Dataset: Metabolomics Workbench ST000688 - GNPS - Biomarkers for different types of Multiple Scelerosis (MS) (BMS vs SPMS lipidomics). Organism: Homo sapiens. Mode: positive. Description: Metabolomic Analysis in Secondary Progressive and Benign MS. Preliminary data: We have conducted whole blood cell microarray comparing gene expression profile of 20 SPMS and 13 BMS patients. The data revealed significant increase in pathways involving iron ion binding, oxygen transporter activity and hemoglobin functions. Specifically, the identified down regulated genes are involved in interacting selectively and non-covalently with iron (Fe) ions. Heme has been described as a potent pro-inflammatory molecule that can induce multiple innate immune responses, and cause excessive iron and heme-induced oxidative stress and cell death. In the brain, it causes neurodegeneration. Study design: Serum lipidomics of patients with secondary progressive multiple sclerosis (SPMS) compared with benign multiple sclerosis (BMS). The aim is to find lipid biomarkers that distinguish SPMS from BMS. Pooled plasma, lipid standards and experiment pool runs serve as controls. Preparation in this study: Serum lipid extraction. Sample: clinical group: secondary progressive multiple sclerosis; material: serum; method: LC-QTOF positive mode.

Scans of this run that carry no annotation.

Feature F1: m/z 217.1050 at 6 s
m/z;INTENSITY
55.0553;0.01
56.9760;0.01
83.0481;0.01
88.1139;0.01
98.9753;0.21
111.0424;0.01
114.9181;0.02
128.0578;0.01
129.0715;0.02
155.0691;0.03
156.9797;0.01
157.0176;0.10
173.0809;0.06
175.0264;0.04
200.0985;0.02
217.1042;1.00

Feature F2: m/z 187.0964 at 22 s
m/z;INTENSITY
55.0559;0.44
59.0501;0.09
83.0490;0.33
95.0841;0.02
101.0584;0.39
111.0422;0.47
123.0773;0.02
129.0519;0.15
141.0874;0.04
169.0833;0.05
187.0925;1.00

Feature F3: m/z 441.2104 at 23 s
m/z;INTENSITY
96.9220;0.01
112.8949;0.12
136.9397;0.02
202.9678;0.01
218.9438;0.01
255.1200;0.02
260.9265;0.02
276.9007;0.17
277.1023;0.09
284.9706;0.01
293.0751;0.01
295.1504;0.01
300.9448;0.02
309.0490;0.04
359.1037;0.02
383.1654;0.02
405.1500;0.01
441.2094;1.00

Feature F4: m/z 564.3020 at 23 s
m/z;INTENSITY
112.8946;0.47
114.8918;0.35
136.9389;0.43
138.9369;0.27
187.0953;0.21
218.9427;0.17
270.8275;0.29
286.8014;0.25
292.8743;0.58
294.8714;0.54
300.9459;0.31
302.9442;0.38
308.8490;0.20
310.8438;0.26
318.9189;0.16
400.9221;0.23
401.2161;0.17
466.7820;1.00
466.9507;0.29
482.9265;0.34
529.2640;0.18
564.3026;0.28

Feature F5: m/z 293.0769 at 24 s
m/z;INTENSITY
112.8957;1.00
136.9394;0.15
293.0758;0.56

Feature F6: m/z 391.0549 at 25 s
m/z;INTENSITY
112.8952;0.58
136.9387;0.13
292.8748;0.74
293.0753;0.63
309.0491;1.00
391.0526;0.36

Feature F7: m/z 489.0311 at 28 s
m/z;INTENSITY
112.8951;0.31
136.9388;0.21
160.9004;0.04
210.8713;0.07
218.9431;0.04
234.9162;0.11
292.8750;0.57
293.0536;0.05
293.0754;0.29
308.8481;0.20
309.0498;1.00
316.9223;0.08
324.9126;0.04
332.8971;0.07
390.8500;0.07
390.8615;0.03
391.0518;0.32
391.1822;0.07
407.0314;0.04
407.1565;0.05
471.0463;0.05
489.0321;0.24

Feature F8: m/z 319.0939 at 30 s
m/z;INTENSITY
94.9296;0.07
136.9393;0.22
138.9374;0.34
160.9023;0.03
162.8978;0.01
176.8742;0.02
192.9045;0.01
215.1045;0.01
218.9425;0.07
220.9404;0.15
221.0311;0.01
236.9140;0.07
236.9417;0.02
237.1095;0.04
274.9088;0.06
301.1437;0.01
302.2011;0.02
319.0943;1.00

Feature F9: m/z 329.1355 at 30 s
m/z;INTENSITY
98.9843;0.06
112.8958;0.02
121.0022;0.04
174.9900;0.04
176.9904;0.02
179.1056;0.02
203.0062;0.02
207.1002;0.02
208.1039;0.02
231.0810;0.01
242.9612;0.05
247.0484;0.08
247.0877;0.03
252.9996;0.05
269.2089;0.02
276.2018;0.01
285.0101;0.02
294.1826;0.05
311.1732;0.01
311.2089;0.01
311.2215;0.02
329.1359;1.00

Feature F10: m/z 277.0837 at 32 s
m/z;INTENSITY
91.0537;0.02
96.9254;0.06
98.9733;0.09
112.8936;0.13
115.0403;0.05
121.1000;0.04
129.0137;0.03
135.0820;0.03
139.0024;0.03
149.0220;0.07
157.0162;0.15
157.0482;0.23
159.0781;0.05
159.1132;0.02
161.0932;0.02
179.1018;0.02
203.0902;0.09
213.0752;0.04
221.1171;0.03
228.1324;0.03
259.1646;0.07
277.0825;1.00

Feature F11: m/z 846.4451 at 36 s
m/z;INTENSITY
119.0848;0.14
135.0794;0.04
281.1375;0.07
415.2113;1.00
432.2378;0.45
846.4432;0.22

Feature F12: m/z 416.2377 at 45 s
m/z;INTENSITY
119.0853;1.00
120.0886;0.64
135.0799;0.05
136.0833;0.03

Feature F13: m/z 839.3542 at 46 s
m/z;INTENSITY
425.1487;0.20
453.1675;1.00
839.3557;0.16

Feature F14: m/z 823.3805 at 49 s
m/z;INTENSITY
409.1752;0.17
437.1938;1.00
823.3817;0.42

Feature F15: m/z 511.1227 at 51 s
m/z;INTENSITY
96.9213;0.12
321.0258;0.04
331.1269;0.05
332.1328;0.04
387.1899;0.06
388.1922;0.05
395.1011;0.22
396.1009;0.04
429.1353;0.04
433.1554;0.05
434.1552;0.05
437.1909;0.35
451.1636;0.50
452.1668;0.26
453.1668;1.00
458.3497;0.06
475.3774;0.05
476.3814;0.03
493.3380;0.03
494.2169;0.34
494.3916;0.07
511.1245;0.67

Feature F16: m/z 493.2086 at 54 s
m/z;INTENSITY
88.1120;0.04
165.0300;0.04
175.0143;0.07
321.0270;0.04
331.1309;0.28
339.0412;0.07
369.1844;0.04
377.0935;0.13
387.1921;0.12
393.0905;0.03
395.1025;0.26
433.1546;0.20
437.1462;0.04
451.1644;1.00
457.3661;0.06
475.3633;0.03
475.3801;0.07
476.3022;0.06
493.2126;0.95

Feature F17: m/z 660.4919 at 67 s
m/z;INTENSITY
215.1265;0.11
429.2485;0.11
557.2951;0.03
643.3691;1.00
660.4908;0.06

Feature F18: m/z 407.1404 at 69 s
m/z;INTENSITY
119.0880;0.03
213.0929;0.01
295.0300;0.13
347.1495;0.15
351.0953;0.14
365.1599;0.04
371.2980;0.06
389.2810;0.01
389.3102;0.05
389.3325;0.01
389.3478;0.04
390.2757;0.01
407.1382;1.00

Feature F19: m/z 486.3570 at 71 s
m/z;INTENSITY
88.1118;0.86
101.0965;0.03
119.0845;0.09
299.1593;0.06
397.3503;0.03
399.2491;0.11
401.2996;0.03
405.3721;0.03
415.3572;0.16
423.3505;0.03
433.3692;0.14
441.2271;0.03
451.3784;0.08
469.3864;0.09
486.3561;1.00

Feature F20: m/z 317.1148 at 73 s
m/z;INTENSITY
57.0698;0.01
81.0690;0.01
93.0687;0.02
95.0864;0.01
98.9750;0.03
133.0655;0.01
172.9432;0.03
196.9165;0.03
214.9509;0.01
236.2469;0.03
246.2286;0.01
254.2592;0.04
256.9640;0.20
264.2381;0.11
268.2051;0.01
274.9793;0.11
282.2201;0.02
282.2484;0.06
299.2595;0.05
300.2629;0.08
317.1149;1.00

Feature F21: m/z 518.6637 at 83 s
m/z;INTENSITY
146.9807;0.25
159.0661;0.05
184.0730;0.12
313.2727;0.42
314.2792;0.03
381.3083;0.07
441.3123;0.04
455.1862;0.09
456.1931;0.03
459.2473;1.00
460.2469;0.12
461.2050;0.05
465.3221;0.04
473.2010;0.07
482.3714;0.04
483.3728;0.11
488.2642;0.04
501.3857;0.04
502.3391;0.14

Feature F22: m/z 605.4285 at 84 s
m/z;INTENSITY
59.0622;0.02
71.0766;0.01
86.0976;0.13
184.0739;0.01
198.0899;0.01
317.1793;0.01
461.2037;0.01
462.2114;0.01
520.3344;0.01
534.3564;0.06
542.3214;0.01
545.3144;0.02
545.3622;0.01
547.3448;0.01
547.3638;0.01
563.3149;0.01
564.2952;0.01
575.3156;0.01
575.8091;0.01
587.4300;0.01
588.4227;0.01
605.4277;1.00

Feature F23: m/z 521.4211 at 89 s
m/z;INTENSITY
86.0967;0.04
104.1071;0.22
105.1100;0.05
124.9992;0.06
184.0726;1.00
185.0754;0.29
338.2770;0.03
503.3328;0.40
503.4094;0.04
521.4167;0.09

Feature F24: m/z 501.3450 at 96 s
m/z;INTENSITY
104.1059;0.07
121.0737;0.01
187.0797;0.02
313.2865;0.01
318.2848;0.04
381.2313;0.01
398.2497;0.03
437.3503;0.06
441.3808;0.01
442.2763;0.34
458.2363;0.04
465.3771;0.01
501.3483;1.00

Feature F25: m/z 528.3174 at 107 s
m/z;INTENSITY
104.1064;0.17
161.0174;0.05
339.2891;0.09
345.2973;0.05
387.2903;0.06
425.2648;0.10
469.2907;1.00
478.3281;0.06
498.7845;0.03
504.3453;0.06
510.2995;0.03
528.3228;0.82

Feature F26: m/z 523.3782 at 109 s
m/z;INTENSITY
86.0971;0.04
104.1073;0.20
105.1105;0.05
124.9995;0.07
184.0732;1.00
185.0760;0.28
340.2934;0.05
505.3489;0.44
521.6824;0.04

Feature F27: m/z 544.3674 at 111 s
m/z;INTENSITY
104.1075;0.14
146.9815;0.07
339.2906;0.09
485.2665;1.00

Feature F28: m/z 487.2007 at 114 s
m/z;INTENSITY
157.0623;0.02
219.0541;0.18
325.2101;0.01
353.1260;0.08
426.2917;0.01
427.2906;0.01
443.3206;0.02
469.4021;0.01
470.3936;0.01
487.2011;1.00

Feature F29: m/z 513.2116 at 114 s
m/z;INTENSITY
457.1515;1.00
513.2139;0.29

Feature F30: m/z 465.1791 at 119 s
m/z;INTENSITY
83.0482;0.03
112.9996;0.07
117.0114;0.04
147.0207;0.07
195.0401;0.10
213.0518;0.34
229.0090;0.07
235.1469;0.08
259.0116;0.61
283.1745;0.06
301.1393;0.04
331.1424;0.09
405.1740;0.07
405.2109;0.08
405.2450;0.05
405.3132;0.04
409.1149;0.19
430.3275;0.05
447.3411;0.05
448.2669;0.04
448.3596;0.06
465.1803;1.00

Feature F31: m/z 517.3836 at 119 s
m/z;INTENSITY
104.1051;0.12
119.0852;0.38
131.0087;0.04
133.0627;0.06
161.0195;0.04
192.9617;0.04
237.1452;0.09
239.1639;0.07
249.1149;0.08
263.1250;0.07
301.2148;0.07
327.2972;0.12
328.2879;0.05
334.2944;0.09
397.1660;0.07
413.2649;0.06
414.2689;0.14
443.2510;0.16
457.2593;0.05
457.2892;0.15
458.2919;1.00
459.2527;0.06

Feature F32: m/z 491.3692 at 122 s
m/z;INTENSITY
165.0320;0.03
183.0457;0.04
211.1314;0.17
229.0022;0.11
239.1624;0.11
271.1429;0.04
303.2287;0.05
322.0344;0.04
323.0328;0.03
333.2819;0.03
378.0939;0.03
379.0935;0.08
379.1723;0.03
403.3580;0.08
413.3400;0.13
431.3516;0.20
433.1499;0.08
434.1565;0.03
435.1675;0.32
473.3963;0.04
474.3784;0.02
491.3737;1.00

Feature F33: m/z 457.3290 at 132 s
m/z;INTENSITY
279.2165;0.03
295.1951;0.53
296.1988;1.00
313.2062;0.23
314.2084;0.37
331.2146;0.09
332.2202;0.06
337.1809;0.05
337.2254;0.12
355.2200;0.13
356.2177;0.12
356.2572;0.07
374.2307;0.11
374.2730;0.04
397.1971;0.09
397.2475;0.03
397.2793;0.06
399.3130;0.10
416.2728;0.05
422.3758;0.03
439.3616;0.09
455.2210;0.03

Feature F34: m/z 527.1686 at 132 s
m/z;INTENSITY
89.0602;0.02
119.0818;0.01
125.0036;0.01
133.0850;0.02
134.0868;0.01
184.0722;0.07
185.0739;0.03
186.0782;0.06
280.1252;0.01
295.1967;0.01
327.1996;0.04
328.2046;0.06
398.0673;0.01
454.1323;0.03
457.1487;0.09
471.1083;0.06
491.4147;0.01
509.3680;0.02
510.1883;0.15
510.3968;0.01
510.4165;0.03
527.1754;1.00

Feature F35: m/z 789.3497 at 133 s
m/z;INTENSITY
184.0719;0.03
257.3024;0.06
301.1408;0.09
301.2067;0.13
399.3100;0.04
455.1362;0.25
477.1143;0.28
511.1999;1.00
527.1759;0.03
669.3782;0.09
729.2740;0.05
789.3580;0.25

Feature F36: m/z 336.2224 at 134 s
m/z;INTENSITY
295.1949;1.00
313.2046;0.45
331.2179;0.06
336.2222;0.07

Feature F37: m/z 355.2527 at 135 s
m/z;INTENSITY
295.1947;1.00
313.2048;0.42
331.2153;0.06

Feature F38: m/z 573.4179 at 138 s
m/z;INTENSITY
295.1960;0.01
453.1847;0.13
454.1862;0.01
471.1956;0.08
513.1301;0.01
513.2360;0.01
513.3271;0.04
531.3309;0.01
537.4290;0.01
541.3860;0.01
555.4352;0.03
573.4154;1.00

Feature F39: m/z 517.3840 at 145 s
m/z;INTENSITY
219.1380;0.01
235.1351;0.01
237.1460;0.22
239.1587;0.02
239.1702;0.01
293.2095;0.01
301.2131;0.05
303.2364;0.02
321.2352;0.03
482.4425;0.01
517.3850;1.00

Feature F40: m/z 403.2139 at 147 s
m/z;INTENSITY
139.0069;0.01
157.1026;0.02
283.2659;0.01
284.2692;0.03
321.2115;0.35
329.1603;0.02
339.2199;0.14
343.2040;0.08
354.2758;0.04
359.1911;0.03
362.2468;0.02
386.2869;0.02
386.3368;0.02
403.2149;1.00

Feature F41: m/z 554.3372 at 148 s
m/z;INTENSITY
104.1074;0.09
146.9796;0.07
203.0084;0.09
341.3046;0.44
433.1549;0.05
447.2124;0.09
447.2484;0.04
487.2795;1.00
496.3518;0.05
501.3961;0.04
503.2550;0.06
503.2781;0.04
506.2873;0.04
537.3837;0.05
546.4060;0.22
554.3344;0.89

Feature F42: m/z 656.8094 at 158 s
m/z;INTENSITY
525.1796;0.09
526.1831;0.03
527.1876;0.04
528.1898;0.05
581.2432;0.40
582.2460;0.10
583.2487;0.16
584.2518;0.26
637.3052;1.00
638.3099;0.23
639.3118;0.28
640.3154;0.95
654.3322;0.12
656.8096;0.19

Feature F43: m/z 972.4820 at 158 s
m/z;INTENSITY
581.2441;0.15
637.3073;1.00
638.3101;0.20
654.3334;0.24
655.3367;0.05
972.4853;0.14

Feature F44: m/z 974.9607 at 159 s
m/z;INTENSITY
581.2422;0.14
637.3066;1.00
638.3096;0.18
654.3333;0.16
655.3384;0.03
659.2894;0.73
660.2922;0.12
966.4470;0.03
974.9622;0.60

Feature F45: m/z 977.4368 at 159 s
m/z;INTENSITY
659.2888;1.00
660.2921;0.18
977.4397;0.68

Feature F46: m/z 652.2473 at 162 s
m/z;INTENSITY
184.0715;0.10
579.2264;0.05
635.2888;1.00
637.3044;0.05

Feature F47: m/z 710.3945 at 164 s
m/z;INTENSITY
74.0969;0.19
337.0240;0.02
393.0859;0.03
469.1182;0.02
525.1827;0.07
581.2445;0.11
582.2457;0.01
637.3087;0.04
638.3101;0.01
660.2889;0.01
710.3959;1.00

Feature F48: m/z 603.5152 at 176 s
m/z;INTENSITY
287.2558;0.01
305.2612;0.01
322.2736;0.01
323.2761;0.22
325.2633;0.02
325.2776;0.01
440.3524;0.02
543.3668;0.08
543.9183;0.01
561.4009;0.02
585.4792;0.04
603.5139;1.00

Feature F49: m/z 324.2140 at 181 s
m/z;INTENSITY
57.0743;0.03
81.0686;0.04
115.0750;0.10
121.0272;0.34
149.0216;1.00
204.0299;0.03
205.0838;0.27
263.9845;0.11
279.1569;0.62

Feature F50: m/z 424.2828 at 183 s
m/z;INTENSITY
96.9921;0.03
96.9987;0.03
133.0999;0.02
237.1487;0.53
239.1508;0.08
252.1360;0.05
265.1506;0.04
266.1509;0.27
282.1530;0.03
323.2275;0.20
341.2351;0.08
407.3415;0.07
422.2737;0.10
424.2814;1.00

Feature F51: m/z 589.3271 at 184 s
m/z;INTENSITY
59.0623;0.46
343.1808;0.01
571.4617;0.03
589.3285;1.00

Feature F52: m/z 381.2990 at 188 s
m/z;INTENSITY
83.0861;0.01
102.1300;0.03
260.9572;0.02
278.9711;0.01
321.2086;0.01
321.2756;0.01
323.2243;0.13
339.2116;0.01
341.2358;0.10
363.3236;0.06
363.3575;0.04
364.3140;0.01
381.2970;1.00

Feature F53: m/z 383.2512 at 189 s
m/z;INTENSITY
301.1407;0.05
323.2256;1.00
341.2352;0.44
359.2465;0.04
383.2540;0.27

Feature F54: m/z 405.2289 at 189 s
m/z;INTENSITY
57.0714;0.02
67.0562;0.04
81.0695;0.02
83.0864;0.02
95.0867;0.03
109.1039;0.01
149.0194;0.02
209.1513;0.02
249.2616;0.04
265.2246;0.03
279.2351;0.01
293.2466;0.02
307.2645;0.01
321.2820;0.03
323.2261;0.38
327.3027;0.02
341.2360;0.16
345.0420;0.03
345.2158;0.16
363.2144;0.02
387.3361;0.03
405.2281;1.00

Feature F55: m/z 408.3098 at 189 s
m/z;INTENSITY
81.0184;0.08
89.0611;0.10
122.0595;0.06
149.0239;0.17
178.1209;0.11
192.1339;0.14
195.1220;0.33
206.1510;0.08
221.1739;0.68
249.1709;0.06
250.1763;0.80
264.1943;0.06
266.1748;0.44
307.2474;0.17
325.2586;0.10
343.2669;0.13
350.3050;0.08
362.3018;0.24
391.2849;0.12
391.3430;0.32
406.2902;0.20
408.3093;1.00

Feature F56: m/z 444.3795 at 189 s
m/z;INTENSITY
309.2101;0.07
310.2138;0.15
311.2944;0.05
323.2245;0.24
324.2283;1.00
328.2233;0.08
341.2374;0.10
342.2397;0.41
360.2498;0.04
383.2467;0.03
384.2495;0.16
384.2826;0.08
444.3844;0.06

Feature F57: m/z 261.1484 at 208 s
m/z;INTENSITY
98.9764;1.00
99.9777;0.18
140.0018;0.23
141.0094;0.34
159.0325;0.37
159.9949;0.17
160.0342;0.40
178.0467;0.03
200.0252;0.13
201.0641;0.22

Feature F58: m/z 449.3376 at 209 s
m/z;INTENSITY
59.0622;1.00
417.3316;0.04
431.3581;0.07

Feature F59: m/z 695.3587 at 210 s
m/z;INTENSITY
59.0622;0.17
181.0963;0.02
580.5400;0.06
635.4154;0.02
635.4514;0.12
637.3469;0.13
695.3575;1.00

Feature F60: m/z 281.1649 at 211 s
m/z;INTENSITY
81.0687;0.05
97.1024;0.04
98.9765;0.04
121.0281;0.08
122.0331;0.06
123.0811;0.05
123.1164;0.03
149.0223;0.50
150.0261;0.85
151.0277;1.00
205.0863;0.04
206.0894;0.05
207.0886;0.11
245.2239;0.04
281.1689;0.19

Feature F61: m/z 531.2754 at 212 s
m/z;INTENSITY
119.0847;0.58
133.0637;0.16
235.1473;0.03
243.1002;0.03
263.1281;0.02
307.1140;0.05
397.2011;0.08
411.1811;0.05
531.2737;1.00

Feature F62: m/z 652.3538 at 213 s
m/z;INTENSITY
88.1126;0.23
171.1341;0.01
184.0730;0.04
227.1999;0.08
261.1078;0.01
378.2285;0.02
556.8232;0.04
592.4329;0.08
635.3012;0.06
652.3524;1.00

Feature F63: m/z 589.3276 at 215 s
m/z;INTENSITY
59.0618;0.22
339.2516;0.01
529.2468;0.01
529.3532;0.01
531.2772;0.01
589.3271;1.00
